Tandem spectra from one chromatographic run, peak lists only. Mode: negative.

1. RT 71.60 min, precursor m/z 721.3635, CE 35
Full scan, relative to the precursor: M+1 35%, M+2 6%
397.2719 : 13%
675.2109 : 100%

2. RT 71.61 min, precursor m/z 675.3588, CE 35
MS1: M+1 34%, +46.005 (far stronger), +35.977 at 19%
235.1687 : 10%
237.1312 : 8%
254.2806 : 9%
287.1251 : 5%
306.9603 : 4%
397.2040 : 64%
398.1426 : 100%
399.1405 : 82%
415.2267 : 19%
416.3204 : 38%
417.2874 : 44%
449.2916 : 5%
468.4001 : 4%
659.1299 : 7%

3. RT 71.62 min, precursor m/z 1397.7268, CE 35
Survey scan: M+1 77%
720.6148 : 21%
989.2600 : 65%
1023.4596 : 64%
1068.6135 : 95%
1105.3127 : 49%
1118.6985 : 29%
1188.5245 : 100%
1353.4641 : 26%
1379.0094 : 48%

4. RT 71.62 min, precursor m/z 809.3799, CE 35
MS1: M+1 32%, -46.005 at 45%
453.3156 : 18%
479.3035 : 18%
538.4637 : 43%
541.3153 : 100%
559.4327 : 21%
625.9313 : 21%
647.6037 : 52%
677.7572 : 31%
699.2646 : 46%
710.4539 : 42%
747.0100 : 39%
765.3391 : 24%
777.7822 : 19%
791.1506 : 32%

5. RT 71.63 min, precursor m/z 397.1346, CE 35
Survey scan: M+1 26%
143.1816 : 20%
160.9724 : 9%
221.1338 : 27%
235.1308 : 100%
245.1905 : 20%
253.0701 : 12%
277.1558 : 30%
286.9301 : 27%
305.1663 : 27%
323.2026 : 29%
351.4148 : 20%
352.3304 : 10%
361.2259 : 90%
379.1854 : 67%

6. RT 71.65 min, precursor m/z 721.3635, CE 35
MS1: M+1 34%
397.2286 : 11%
675.2103 : 100%

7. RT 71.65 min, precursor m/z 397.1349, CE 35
124.9926 : 13%
143.0589 : 17%
161.0027 : 22%
178.9171 : 16%
235.0445 : 100%
253.2185 : 19%
277.1730 : 51%
287.1227 : 26%
305.1442 : 18%
309.2925 : 16%
323.1263 : 30%
352.8320 : 13%
361.2420 : 55%
379.2769 : 48%

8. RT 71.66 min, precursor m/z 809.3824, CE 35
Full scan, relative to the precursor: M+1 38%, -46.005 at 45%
479.1932 : 64%
571.4766 : 100%
603.4706 : 40%
654.0519 : 65%
675.2704 : 39%
689.3640 : 52%
711.5991 : 72%
721.5444 : 91%
746.5412 : 59%
749.4697 : 81%
762.6209 : 64%
765.6009 : 71%
777.1555 : 55%
791.4786 : 80%

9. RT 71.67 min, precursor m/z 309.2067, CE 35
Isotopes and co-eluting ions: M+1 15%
171.0248 : 19%
183.1035 : 5%
237.2521 : 4%
251.1880 : 21%
273.2759 : 6%
291.2431 : 100%

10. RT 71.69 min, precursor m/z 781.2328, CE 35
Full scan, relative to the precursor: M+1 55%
299.2949 : 22%
299.9908 : 23%
449.3459 : 18%
481.0676 : 14%
499.7159 : 14%
597.9949 : 16%
646.2978 : 14%
683.4628 : 18%
692.3849 : 15%
693.9241 : 40%
713.4792 : 14%
737.2628 : 99%
762.3971 : 26%
763.5501 : 100%

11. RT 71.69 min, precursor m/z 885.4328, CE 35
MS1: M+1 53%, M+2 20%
359.0877 : 25%
396.8325 : 41%
593.0674 : 51%
607.5119 : 70%
665.6370 : 66%
765.6151 : 50%
769.6270 : 31%
780.7430 : 27%
788.5029 : 39%
825.9281 : 55%
838.9615 : 62%
853.6840 : 41%
867.4366 : 100%
870.3777 : 61%

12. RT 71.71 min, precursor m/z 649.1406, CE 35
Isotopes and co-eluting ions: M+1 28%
355.0591 : 8%
359.3143 : 9%
375.3502 : 14%
383.9573 : 7%
397.2704 : 13%
415.4540 : 17%
521.2530 : 7%
578.3234 : 11%
604.5357 : 27%
605.5759 : 13%
606.3167 : 100%
631.1705 : 12%
632.0734 : 29%
633.2485 : 14%

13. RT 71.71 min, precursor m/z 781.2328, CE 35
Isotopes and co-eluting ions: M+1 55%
306.1481 : 36%
370.4449 : 43%
437.2388 : 29%
451.3569 : 100%
452.2424 : 72%
457.4563 : 42%
590.9312 : 46%
606.6949 : 37%
702.4103 : 35%
719.4188 : 73%
720.1260 : 59%
738.3653 : 95%
763.8400 : 51%
764.7657 : 34%

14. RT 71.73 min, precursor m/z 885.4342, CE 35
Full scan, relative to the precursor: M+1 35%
335.1739 : 32%
483.3259 : 35%
527.1856 : 100%
565.0854 : 43%
648.7980 : 41%
757.9938 : 49%
771.7329 : 52%
779.5370 : 41%
815.7731 : 28%
839.5283 : 71%
840.6366 : 64%
862.4170 : 69%
867.6710 : 39%
870.3718 : 27%

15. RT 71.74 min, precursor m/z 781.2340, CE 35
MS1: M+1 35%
380.3934 : 38%
555.2720 : 92%
596.6174 : 62%
627.5677 : 49%
647.2944 : 63%
680.4933 : 72%
699.8385 : 97%
721.7162 : 38%
735.2101 : 84%
737.2579 : 79%
744.2840 : 42%
745.6790 : 100%
762.4050 : 73%
764.0806 : 38%

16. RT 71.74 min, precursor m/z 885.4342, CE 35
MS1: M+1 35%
556.6882 : 28%
573.3530 : 67%
589.2950 : 47%
615.2152 : 49%
706.1349 : 88%
747.2513 : 53%
790.8001 : 77%
796.6434 : 98%
839.9988 : 31%
859.1620 : 52%
865.4646 : 26%
866.6897 : 100%
868.8524 : 70%

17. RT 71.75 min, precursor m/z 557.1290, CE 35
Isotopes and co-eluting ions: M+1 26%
471.2944 : 7%
477.9482 : 3%
479.0431 : 4%
513.1801 : 100%
525.1660 : 4%

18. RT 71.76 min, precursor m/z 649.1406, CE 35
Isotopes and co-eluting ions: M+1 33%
269.3015 : 8%
305.0859 : 12%
397.3231 : 10%
415.4432 : 8%
423.9116 : 9%
509.4318 : 13%
549.8015 : 10%
590.4984 : 13%
604.4413 : 41%
606.3498 : 100%
617.9466 : 9%
619.8738 : 9%
631.6690 : 33%
632.4514 : 19%

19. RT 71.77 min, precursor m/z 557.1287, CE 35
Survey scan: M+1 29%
513.2136 : 100%
529.2048 : 5%
538.6663 : 3%

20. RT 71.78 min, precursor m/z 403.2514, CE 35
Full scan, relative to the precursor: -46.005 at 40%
141.0132 : 5%
301.2034 : 4%
311.3544 : 3%
339.2849 : 73%
341.3778 : 3%
356.7079 : 11%
357.3492 : 100%
371.3264 : 5%
385.3986 : 33%
388.4024 : 3%

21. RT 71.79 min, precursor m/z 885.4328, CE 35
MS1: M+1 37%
503.4820 : 89%
554.4317 : 38%
585.2729 : 33%
704.7834 : 59%
784.3732 : 28%
803.3018 : 30%
815.6412 : 41%
826.5010 : 58%
827.6774 : 100%
840.4149 : 40%
842.3726 : 31%
850.3869 : 48%
855.7334 : 43%
868.3135 : 39%

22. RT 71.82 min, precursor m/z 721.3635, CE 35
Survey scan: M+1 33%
397.2475 : 11%
398.2671 : 4%
675.2238 : 100%
676.2662 : 27%

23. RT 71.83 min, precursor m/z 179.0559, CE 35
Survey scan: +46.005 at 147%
86.9516 : 13%
88.9501 : 19%
98.9178 : 5%
116.9994 : 8%
119.0681 : 10%
133.0315 : 6%
135.1071 : 5%
142.9865 : 5%
158.8672 : 14%
161.0235 : 100%
163.9786 : 38%

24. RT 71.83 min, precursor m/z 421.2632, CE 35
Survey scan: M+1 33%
232.9766 : 10%
240.9564 : 11%
325.2981 : 56%
336.3705 : 10%
339.3976 : 30%
341.3475 : 11%
355.2726 : 17%
357.3468 : 100%
374.7237 : 34%
375.4604 : 26%
377.1460 : 10%
378.0593 : 12%
385.2615 : 8%
403.4053 : 24%

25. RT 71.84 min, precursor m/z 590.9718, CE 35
256.2994 : 9%
343.3774 : 10%
444.2230 : 12%
447.1150 : 11%
480.9109 : 100%
487.0369 : 14%
494.4107 : 10%
503.3475 : 11%
509.2652 : 32%
529.0924 : 17%
545.2803 : 10%
572.5988 : 13%
573.2390 : 35%
586.4850 : 13%

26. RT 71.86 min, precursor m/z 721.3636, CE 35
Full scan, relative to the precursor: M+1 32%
392.2819 : 4%
397.1861 : 7%
398.2325 : 9%
540.4033 : 3%
616.8331 : 5%
632.2703 : 5%
675.3409 : 79%
676.2156 : 100%
677.4556 : 5%
704.4224 : 4%

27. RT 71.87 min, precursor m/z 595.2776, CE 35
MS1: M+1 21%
225.0732 : 100%
256.1078 : 8%
295.3567 : 23%
299.2817 : 69%
345.3170 : 8%
374.3840 : 11%
451.3375 : 17%
483.2249 : 26%
499.2941 : 10%
531.0890 : 14%
551.2050 : 33%
559.3863 : 7%
575.6948 : 29%
577.3958 : 81%

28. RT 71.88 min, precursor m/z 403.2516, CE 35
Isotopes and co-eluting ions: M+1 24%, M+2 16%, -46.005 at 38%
341.3887 : 31%
359.2011 : 100%
361.0700 : 9%
387.2868 : 13%
388.0072 : 3%

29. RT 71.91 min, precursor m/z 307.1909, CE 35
185.0743 : 4%
235.1422 : 8%
289.2068 : 100%

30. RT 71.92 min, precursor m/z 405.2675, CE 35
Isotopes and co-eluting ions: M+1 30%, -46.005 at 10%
330.8638 : 4%
341.3020 : 25%
359.2876 : 100%
360.9955 : 6%
387.3076 : 13%

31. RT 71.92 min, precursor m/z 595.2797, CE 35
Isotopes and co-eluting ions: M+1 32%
206.9534 : 14%
224.9817 : 100%
295.3025 : 21%
299.1716 : 83%
479.3824 : 20%
483.3395 : 14%
495.4742 : 21%
531.1114 : 45%
549.3724 : 13%
551.3350 : 56%
560.4043 : 18%
563.2085 : 13%
567.2693 : 19%
576.9056 : 53%

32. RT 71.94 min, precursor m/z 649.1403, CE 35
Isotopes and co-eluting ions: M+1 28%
431.8594 : 5%
499.4849 : 5%
552.3049 : 4%
603.0517 : 8%
604.6916 : 16%
605.3277 : 100%
631.2631 : 15%

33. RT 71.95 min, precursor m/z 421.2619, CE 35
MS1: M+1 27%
290.9026 : 5%
319.3385 : 6%
323.1366 : 7%
325.2181 : 32%
339.3578 : 38%
341.3626 : 6%
353.1918 : 11%
357.3424 : 100%
359.4001 : 14%
375.3483 : 16%
377.1700 : 11%
385.4644 : 9%
403.3801 : 13%
417.1468 : 7%

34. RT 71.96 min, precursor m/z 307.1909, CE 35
163.0039 : 3%
235.1635 : 8%
289.2988 : 100%

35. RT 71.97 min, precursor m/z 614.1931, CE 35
272.2162 : 20%
305.8880 : 19%
307.3191 : 14%
315.1643 : 17%
343.2726 : 13%
410.1400 : 15%
419.2809 : 18%
431.2986 : 19%
555.1205 : 12%
566.6748 : 24%
570.1121 : 100%
585.3815 : 18%
596.1696 : 45%
597.1541 : 30%

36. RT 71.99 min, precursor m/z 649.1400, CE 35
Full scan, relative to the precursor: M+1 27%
602.3223 : 5%
605.3237 : 100%
616.4994 : 3%
627.3307 : 5%
631.1938 : 6%
639.4892 : 9%

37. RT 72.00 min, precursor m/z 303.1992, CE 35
285.2161 : 100%

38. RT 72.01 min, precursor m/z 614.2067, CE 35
315.2795 : 33%
447.3271 : 82%
479.3619 : 32%
532.1707 : 37%
549.8129 : 29%
552.3038 : 33%
553.2950 : 47%
567.8089 : 100%
569.4541 : 28%
570.2324 : 57%
573.4498 : 50%
583.4073 : 45%
596.1974 : 30%
597.2235 : 63%

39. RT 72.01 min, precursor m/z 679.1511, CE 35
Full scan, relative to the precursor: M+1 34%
501.4351 : 3%
617.9797 : 7%
632.2351 : 3%
633.2641 : 4%
635.2206 : 100%
660.6972 : 7%

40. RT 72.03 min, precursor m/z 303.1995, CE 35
285.2346 : 100%

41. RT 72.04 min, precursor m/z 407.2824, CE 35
310.9673 : 15%
343.3680 : 26%
361.3232 : 40%
363.0276 : 3%
389.3238 : 100%

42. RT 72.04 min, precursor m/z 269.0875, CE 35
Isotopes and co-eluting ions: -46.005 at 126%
148.9708 : 5%
181.1800 : 5%
197.1251 : 4%
201.1393 : 11%
207.2292 : 7%
223.1274 : 100%
225.1246 : 27%
227.2080 : 9%
251.2236 : 29%

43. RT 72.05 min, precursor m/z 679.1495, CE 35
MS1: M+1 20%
349.1583 : 3%
449.2790 : 4%
469.3713 : 4%
530.5174 : 5%
595.0225 : 4%
632.8799 : 4%
635.2650 : 100%
660.4637 : 3%

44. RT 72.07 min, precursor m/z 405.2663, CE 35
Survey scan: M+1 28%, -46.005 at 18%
292.9111 : 3%
310.9922 : 14%
312.2062 : 4%
329.2035 : 3%
343.3585 : 24%
361.2409 : 47%
363.1405 : 4%
389.3056 : 100%

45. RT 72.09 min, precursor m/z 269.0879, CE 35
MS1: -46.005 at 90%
148.9229 : 10%
150.8911 : 5%
182.9354 : 4%
201.1211 : 3%
223.0343 : 100%
225.2214 : 31%
226.1864 : 4%
227.0611 : 7%
251.2170 : 25%

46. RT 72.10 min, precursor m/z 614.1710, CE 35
293.0857 : 27%
514.0574 : 27%
517.4571 : 35%
521.5568 : 39%
544.2042 : 39%
559.7648 : 32%
567.4017 : 33%
568.0226 : 83%
570.1436 : 82%
577.7401 : 52%
578.5193 : 95%
595.5386 : 100%
600.5427 : 54%
612.2048 : 29%

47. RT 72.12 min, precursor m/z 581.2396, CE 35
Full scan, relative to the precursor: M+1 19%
493.4245 : 24%
537.3961 : 100%

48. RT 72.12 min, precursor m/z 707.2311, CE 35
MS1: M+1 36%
307.1893 : 10%
398.4261 : 6%
453.3240 : 14%
471.2551 : 100%
495.2137 : 27%
513.2982 : 18%
539.0814 : 49%
569.2449 : 6%
572.5679 : 7%
647.6483 : 6%
660.9474 : 10%
663.3073 : 41%
673.7033 : 9%
688.9843 : 10%

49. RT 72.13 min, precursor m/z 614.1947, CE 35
201.0311 : 27%
255.1743 : 41%
297.2491 : 54%
313.3380 : 40%
391.8990 : 31%
473.3137 : 44%
541.4264 : 73%
546.3649 : 77%
570.5923 : 34%
580.4667 : 49%
584.4152 : 31%
595.0847 : 58%
596.3688 : 100%
597.4660 : 29%

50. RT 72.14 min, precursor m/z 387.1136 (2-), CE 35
326.4358 : 3%
341.1407 : 100%
369.2643 : 15%
371.3268 : 5%

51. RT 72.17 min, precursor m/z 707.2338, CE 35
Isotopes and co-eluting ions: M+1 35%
307.0670 : 8%
453.2239 : 5%
471.1088 : 64%
471.7305 : 9%
495.3145 : 16%
513.4616 : 15%
539.1651 : 100%
615.6412 : 6%
617.3698 : 5%
621.1638 : 9%
661.4676 : 11%
663.2568 : 30%
669.1053 : 4%
689.0458 : 9%

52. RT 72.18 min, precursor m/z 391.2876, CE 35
307.1516 : 5%
345.1742 : 100%
355.1064 : 3%
373.2454 : 10%

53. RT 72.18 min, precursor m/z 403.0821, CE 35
185.0697 : 28%
186.9946 : 3%
217.1615 : 63%
257.1056 : 5%
299.1614 : 19%
327.1465 : 11%
329.1841 : 11%
330.2010 : 5%
339.2977 : 12%
357.1171 : 13%
359.0848 : 3%
371.1698 : 100%
375.3254 : 4%
385.2938 : 8%

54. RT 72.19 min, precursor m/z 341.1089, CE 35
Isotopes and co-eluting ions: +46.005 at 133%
118.9993 : 6%
130.9525 : 5%
142.9607 : 13%
163.9480 : 9%
179.0310 : 100%
201.1365 : 7%
234.9604 : 12%
257.1596 : 10%
279.1547 : 5%
297.0479 : 17%
305.2076 : 8%
321.8961 : 9%
323.1631 : 90%
325.3200 : 18%

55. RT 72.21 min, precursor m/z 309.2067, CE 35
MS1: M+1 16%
171.0213 : 17%
201.1825 : 4%
211.1229 : 6%
291.2037 : 100%

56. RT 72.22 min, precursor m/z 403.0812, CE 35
185.0811 : 16%
217.0410 : 37%
257.1882 : 9%
299.1807 : 12%
327.1120 : 13%
329.0880 : 15%
339.3132 : 6%
343.1669 : 5%
357.2945 : 22%
358.7162 : 5%
359.3421 : 4%
371.1753 : 100%
375.2403 : 4%
385.2551 : 6%

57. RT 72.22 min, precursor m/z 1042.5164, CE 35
306.0407 : 27%
720.7554 : 22%
754.7435 : 32%
761.8461 : 100%
881.2485 : 56%
942.4728 : 11%
955.0190 : 57%
982.4338 : 26%
996.6200 : 46%
1024.5826 : 32%
1027.6428 : 38%

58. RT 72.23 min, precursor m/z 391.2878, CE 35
291.2869 : 3%
307.2482 : 5%
327.2917 : 9%
345.1589 : 100%
373.2331 : 7%

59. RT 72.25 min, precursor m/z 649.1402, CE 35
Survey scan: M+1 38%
253.2036 : 9%
279.1023 : 12%
398.2035 : 15%
433.1185 : 8%
497.7167 : 8%
516.4301 : 11%
549.4186 : 9%
550.7678 : 10%
587.3046 : 17%
590.4929 : 16%
604.3307 : 29%
606.2933 : 100%
614.2172 : 8%
631.5186 : 20%

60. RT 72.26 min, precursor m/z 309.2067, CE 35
171.1431 : 19%
201.1539 : 3%
211.0883 : 5%
247.1427 : 4%
251.2096 : 4%
265.0252 : 3%
273.2363 : 5%
291.2645 : 100%

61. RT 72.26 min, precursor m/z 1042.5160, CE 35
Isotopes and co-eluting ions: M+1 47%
306.1166 : 51%
720.8159 : 100%
727.4271 : 30%
792.6106 : 8%
793.9390 : 38%
810.6376 : 35%
924.3656 : 17%
950.3962 : 99%
964.5005 : 21%
980.9948 : 18%
983.2762 : 68%
1024.8420 : 27%

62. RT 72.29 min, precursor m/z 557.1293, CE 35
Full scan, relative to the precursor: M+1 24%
425.4333 : 5%
471.2398 : 9%
513.2593 : 100%
538.2148 : 4%
539.4028 : 5%

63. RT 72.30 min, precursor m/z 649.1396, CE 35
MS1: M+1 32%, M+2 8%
263.2196 : 9%
319.1967 : 7%
341.0944 : 8%
399.3926 : 8%
552.8112 : 6%
576.1042 : 14%
590.2028 : 11%
597.6858 : 17%
603.5052 : 11%
604.3672 : 30%
605.3186 : 7%
606.3076 : 100%
613.9617 : 28%
631.2213 : 16%

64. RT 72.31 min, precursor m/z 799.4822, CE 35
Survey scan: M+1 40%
306.3746 : 3%
469.4536 : 8%
519.5153 : 5%
669.4092 : 4%
703.3035 : 3%
704.0756 : 5%
736.0275 : 3%
741.3312 : 10%
753.6174 : 100%
755.0954 : 5%
763.3890 : 3%
780.8503 : 3%

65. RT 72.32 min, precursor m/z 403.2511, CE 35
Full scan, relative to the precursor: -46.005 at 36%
157.1363 : 5%
185.0480 : 25%
217.0041 : 39%
299.1235 : 12%
327.2390 : 8%
329.1072 : 6%
329.9519 : 7%
339.2914 : 34%
343.2727 : 5%
357.3023 : 45%
359.1563 : 18%
367.2858 : 4%
371.0853 : 100%
385.3454 : 24%

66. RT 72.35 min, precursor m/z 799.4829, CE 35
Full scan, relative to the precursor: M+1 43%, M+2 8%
306.2263 : 4%
605.3301 : 8%
704.6786 : 9%
753.6074 : 100%
755.2072 : 6%
763.0450 : 6%
775.0347 : 5%
781.5518 : 14%

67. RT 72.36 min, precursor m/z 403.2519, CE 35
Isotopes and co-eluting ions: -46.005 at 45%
185.0410 : 25%
217.1039 : 54%
257.1509 : 10%
299.3124 : 8%
303.2719 : 4%
327.2828 : 6%
339.2908 : 50%
357.1371 : 76%
369.2349 : 3%
371.1237 : 100%
385.3962 : 33%
399.0844 : 4%

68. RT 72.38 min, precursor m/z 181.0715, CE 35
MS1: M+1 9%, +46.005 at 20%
58.9023 : 6%
70.9683 : 3%
85.0061 : 5%
100.9143 : 37%
112.9107 : 11%
114.9690 : 4%
118.8594 : 33%
130.9894 : 13%
142.9637 : 10%
148.9727 : 9%
161.0284 : 6%
162.9736 : 100%

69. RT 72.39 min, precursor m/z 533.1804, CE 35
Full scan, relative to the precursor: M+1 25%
192.9553 : 56%
251.1558 : 80%
313.0178 : 50%
415.0707 : 72%
436.4661 : 59%
453.1553 : 74%
470.4201 : 77%
475.4965 : 51%
486.5822 : 83%
489.7146 : 100%
496.2832 : 68%
497.4300 : 62%
498.2034 : 55%
515.2562 : 63%

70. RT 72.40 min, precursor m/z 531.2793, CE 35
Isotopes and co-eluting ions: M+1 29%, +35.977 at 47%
235.0611 : 4%
249.2429 : 84%
253.0152 : 7%
271.2342 : 7%
323.0731 : 9%
329.3111 : 4%
341.1009 : 4%
397.2328 : 8%
470.7415 : 7%
485.0555 : 100%
487.4041 : 9%
495.4252 : 5%
513.3003 : 20%
514.3891 : 7%

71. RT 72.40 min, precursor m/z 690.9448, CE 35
225.1212 : 34%
455.4749 : 37%
465.3852 : 28%
483.3654 : 68%
514.4641 : 24%
522.1906 : 20%
602.5527 : 27%
626.0019 : 44%
631.5922 : 33%
646.2361 : 43%
647.4282 : 66%
658.2139 : 50%
672.6663 : 100%
673.5235 : 20%

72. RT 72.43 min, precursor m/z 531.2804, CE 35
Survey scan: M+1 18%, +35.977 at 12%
249.2699 : 81%
252.9518 : 7%
443.2793 : 6%
485.1068 : 100%
499.1580 : 10%
513.1596 : 5%

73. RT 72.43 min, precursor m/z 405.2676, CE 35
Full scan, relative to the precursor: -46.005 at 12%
259.2374 : 3%
341.3400 : 28%
359.3096 : 100%
361.1034 : 3%
387.3025 : 8%

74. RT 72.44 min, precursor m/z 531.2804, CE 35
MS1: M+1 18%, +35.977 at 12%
249.2433 : 13%
250.2814 : 47%
252.9560 : 10%
254.2378 : 8%
405.9907 : 6%
435.9974 : 4%
447.7070 : 3%
485.0072 : 12%
486.1207 : 100%
496.2628 : 19%
497.1990 : 3%
514.4559 : 5%

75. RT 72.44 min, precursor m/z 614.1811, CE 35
243.2201 : 55%
325.2637 : 37%
381.2032 : 31%
406.3107 : 61%
507.5449 : 66%
541.0679 : 40%
550.0538 : 37%
567.3654 : 100%
568.5366 : 81%
569.3009 : 74%
585.6087 : 40%
595.4457 : 55%
596.1959 : 55%
597.6827 : 93%

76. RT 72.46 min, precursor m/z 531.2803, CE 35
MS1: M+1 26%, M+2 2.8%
249.2413 : 24%
250.2033 : 31%
253.2758 : 7%
254.2625 : 8%
486.1154 : 100%
496.1160 : 3%

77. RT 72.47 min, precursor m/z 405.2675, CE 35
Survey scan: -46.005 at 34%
341.3163 : 27%
359.2177 : 100%
361.0850 : 4%
387.2249 : 8%

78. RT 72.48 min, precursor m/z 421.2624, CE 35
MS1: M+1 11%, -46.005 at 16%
185.1482 : 3%
243.2663 : 12%
287.2048 : 6%
321.1428 : 21%
336.9825 : 8%
339.2652 : 32%
341.1803 : 3%
357.2195 : 100%
359.2863 : 10%
363.2704 : 12%
375.1314 : 32%
389.0575 : 3%
403.2710 : 22%
414.3768 : 5%

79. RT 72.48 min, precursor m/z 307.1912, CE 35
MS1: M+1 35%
235.0836 : 4%
245.2818 : 6%
289.2220 : 100%

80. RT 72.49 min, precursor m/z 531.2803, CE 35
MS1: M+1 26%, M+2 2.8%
192.9293 : 5%
250.2249 : 27%
253.2397 : 7%
254.9973 : 5%
337.1176 : 5%
416.1150 : 7%
444.0325 : 5%
453.4042 : 7%
469.1042 : 5%
484.7674 : 4%
486.5130 : 36%
487.1728 : 100%
496.9638 : 8%
515.3799 : 12%

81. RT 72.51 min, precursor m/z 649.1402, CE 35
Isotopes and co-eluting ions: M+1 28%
605.2368 : 100%

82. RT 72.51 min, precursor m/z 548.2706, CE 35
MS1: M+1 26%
324.3322 : 18%
355.1426 : 29%
374.4451 : 13%
476.2821 : 29%
478.1266 : 26%
486.3242 : 42%
502.2927 : 31%
504.4286 : 100%
512.4247 : 49%
513.4255 : 32%
515.9741 : 14%
519.3030 : 39%
529.3581 : 22%
530.3410 : 78%

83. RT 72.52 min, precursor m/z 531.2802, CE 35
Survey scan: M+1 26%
249.1986 : 51%
250.2542 : 25%
251.2355 : 22%
253.2075 : 6%
254.0143 : 4%
255.1444 : 10%
485.0710 : 5%
487.1569 : 100%
497.2045 : 8%

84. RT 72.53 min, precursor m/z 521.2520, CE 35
259.2836 : 21%
277.8972 : 19%
308.8582 : 30%
326.0547 : 28%
360.4471 : 32%
370.0843 : 16%
385.3627 : 22%
386.4594 : 13%
437.4295 : 16%
452.8929 : 19%
477.3488 : 82%
484.3925 : 14%
485.0679 : 100%
503.6656 : 92%

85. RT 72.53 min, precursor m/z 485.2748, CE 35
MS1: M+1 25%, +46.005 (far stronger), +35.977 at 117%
249.2180 : 100%
253.2006 : 11%

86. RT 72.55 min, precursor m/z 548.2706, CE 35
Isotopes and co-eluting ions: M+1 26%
263.2931 : 26%
355.0138 : 52%
399.0166 : 35%
404.6917 : 18%
486.1965 : 10%
496.1377 : 47%
501.9836 : 28%
504.5194 : 100%
510.1359 : 34%
512.4832 : 35%
516.0973 : 23%
520.2712 : 39%
529.8556 : 15%
530.5538 : 30%

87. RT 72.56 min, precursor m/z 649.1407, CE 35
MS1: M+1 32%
447.5445 : 5%
574.3991 : 3%
602.9748 : 4%
605.3184 : 100%
613.2766 : 3%
631.4373 : 7%

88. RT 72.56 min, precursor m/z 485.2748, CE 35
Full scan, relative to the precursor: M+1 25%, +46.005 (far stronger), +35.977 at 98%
235.1083 : 4%
249.3028 : 100%
253.0879 : 13%

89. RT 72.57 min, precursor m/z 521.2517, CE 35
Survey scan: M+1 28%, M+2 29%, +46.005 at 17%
153.0673 : 3%
176.8627 : 4%
249.1848 : 12%
326.1932 : 11%
358.9718 : 5%
370.1923 : 4%
409.4790 : 6%
425.1415 : 14%
429.4766 : 9%
447.2357 : 17%
475.0031 : 8%
484.2713 : 18%
485.3513 : 41%
503.5436 : 100%

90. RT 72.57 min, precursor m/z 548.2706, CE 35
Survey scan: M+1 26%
203.9051 : 33%
219.1076 : 65%
263.0528 : 31%
293.3098 : 41%
301.1968 : 31%
315.2676 : 50%
345.1828 : 100%
364.9700 : 34%
405.2096 : 46%
409.3285 : 31%
443.6873 : 34%
477.3575 : 43%
505.3799 : 79%
531.1976 : 65%

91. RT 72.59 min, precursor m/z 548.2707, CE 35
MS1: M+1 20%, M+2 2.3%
166.1035 : 32%
321.1841 : 37%
327.0303 : 34%
363.3850 : 56%
382.4473 : 41%
387.2921 : 73%
428.6920 : 34%
435.2048 : 65%
460.9088 : 32%
505.2855 : 100%
513.4023 : 91%
521.3689 : 46%
531.1609 : 74%
533.7124 : 38%

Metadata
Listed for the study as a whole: Petroselinum crispum, blank sample
Mass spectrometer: LTQ-FT (Thermo Fisher Scientific)
Run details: tissue: shoot; organism: Petroselinum crispum; cultivar: Paramount; treatment: cultivation shelf grown
Title: LC-MS analysis of parsley
